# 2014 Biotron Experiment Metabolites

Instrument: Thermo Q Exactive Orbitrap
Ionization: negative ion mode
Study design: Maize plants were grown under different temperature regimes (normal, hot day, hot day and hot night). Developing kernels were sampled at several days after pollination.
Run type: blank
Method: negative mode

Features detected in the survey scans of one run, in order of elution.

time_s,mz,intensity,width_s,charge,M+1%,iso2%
2,131.0236,2.7e4,3,-,-,-
3,166.0407,4.1e4,3,-,-,-
3,129.0457,3.1e4,3,-,-,-
3,139.0173,3.0e4,2,-,-,-
3,103.0253,2.0e4,3,-,-,-
4,158.0358,2.0e5,1,-,-,-
4,148.0150,2.0e5,2,-,-,-
4,175.0624,1.9e5,1,-,-,-
4,129.0301,1.9e5,2,-,-,-
4,200.0575,1.9e5,1,-,-,-
4,198.0418,1.8e5,2,-,-,-
4,125.0357,1.7e5,2,-,-,-
4,125.0582,1.5e5,2,-,-,-
4,115.0143,1.5e5,1,-,-,-
4,139.0146,1.5e5,2,-,-,-
5,109.9859,1.5e5,1,-,-,-
5,97.0403,3.8e4,3,-,-,-
5,240.9110,1.0e5,2,-,-,-
5,113.0355,2.9e4,8,-,-,-
5,99.9488,1.9e5,1,-,-,-
5,193.8944,1.9e5,1,-,-,-
5,317.8866,1.6e5,1,1,13,77
5,196.8940,1.6e5,5,-,-,-
5,177.8997,1.6e5,2,-,-,-
5,148.9187,1.5e5,2,-,-,-
5,254.9196,1.4e5,1,-,-,-
5,194.9239,1.4e5,1,-,-,-
5,404.8459,1.0e5,1,-,-,-
5,323.9031,1.0e5,2,1,31,106
5,191.9241,9.3e4,1,-,-,-
5,260.9158,8.1e4,2,-,-,-
5,138.9068,7.5e4,4,-,-,-
5,386.8404,7.4e4,1,-,-,-
5,102.9329,6.7e4,2,-,-,-
5,408.8232,6.0e4,1,-,-,-
5,328.9031,5.9e4,2,-,-,-
5,179.8969,5.8e4,2,-,-,-
5,466.8162,5.0e4,1,-,-,-
5,540.8214,4.2e4,1,-,-,-
5,174.9003,3.7e4,2,-,-,-
5,207.9184,3.0e4,1,-,-,-
5,262.9113,2.9e4,2,-,-,-
6,231.9311,2.0e5,9,1,10,-
6,394.8907,2.0e5,10,-,-,-
6,114.0196,1.5e5,12,-,-,-
6,124.0039,1.4e5,7,-,-,-
6,182.8963,1.4e5,6,-,-,-
6,123.0087,1.3e5,10,-,-,-
6,388.8739,1.3e5,4,-,-,-
6,264.8812,1.0e5,3,-,-,-
6,179.9026,7.9e4,1,-,-,-
6,137.0356,7.6e4,15,-,-,-
6,128.0355,6.4e4,16,-,-,-
6,126.0196,5.7e4,19,-,-,-
6,248.8867,5.3e4,11,-,-,-
6,456.8611,5.3e4,8,-,-,-
6,125.0243,4.8e4,11,-,-,-
6,393.8933,4.8e4,2,-,-,-
6,127.9986,4.1e4,2,-,-,-
6,196.8847,3.9e4,2,-,-,-
6,179.9364,3.7e4,6,-,-,-
6,462.8779,3.3e4,10,-,-,-
6,112.0039,1.5e5,24,-,-,-
6,170.8706,9.8e4,6,-,-,-
6,185.9131,7.8e4,4,-,-,-
6,126.8810,5.8e4,5,-,-,-
6,122.0247,5.5e4,21,-,-,-
6,332.8695,5.2e4,6,-,-,-
6,135.0452,4.3e4,5,-,-,-
6,138.0196,3.4e4,11,-,-,-
6,169.8681,2.2e4,2,-,-,-
6,436.8774,2.2e4,19,-,-,-
6,237.8975,2.2e4,3,-,-,-
6,112.9535,1.7e4,4,-,-,-
7,96.9597,1.5e5,39,-,-,-
7,96.0087,9.0e4,22,-,-,-
7,84.0085,6.9e4,7,-,-,-
7,101.0241,6.8e4,43,-,-,-
7,110.0245,6.2e4,28,-,-,-
7,111.0085,6.0e4,15,-,-,-
7,140.0352,3.8e4,14,-,-,-
7,154.0146,3.1e4,9,-,-,-
7,155.0461,3.0e4,6,-,-,-
7,139.9989,2.8e4,7,-,-,-
7,167.8710,2.8e4,4,-,-,-
7,126.0560,2.4e4,12,-,-,-
7,139.9968,2.4e4,5,-,-,-
7,167.0073,2.2e4,6,-,-,-
7,93.0089,1.7e4,4,-,-,-
7,132.8677,1.8e5,29,-,-,-
7,135.0199,8.2e4,15,-,-,-
7,130.0144,6.8e4,10,-,-,-
7,112.0402,6.3e4,30,-,-,-
7,115.0399,5.1e4,13,-,-,-
7,99.0196,5.1e4,9,-,-,-
7,318.8702,2.6e4,11,-,-,-
7,131.9902,2.5e4,10,-,-,-
7,197.9628,2.3e4,6,-,-,-
7,395.8925,1.7e4,5,-,-,-
7,207.0509,1.5e5,15,1,8,-
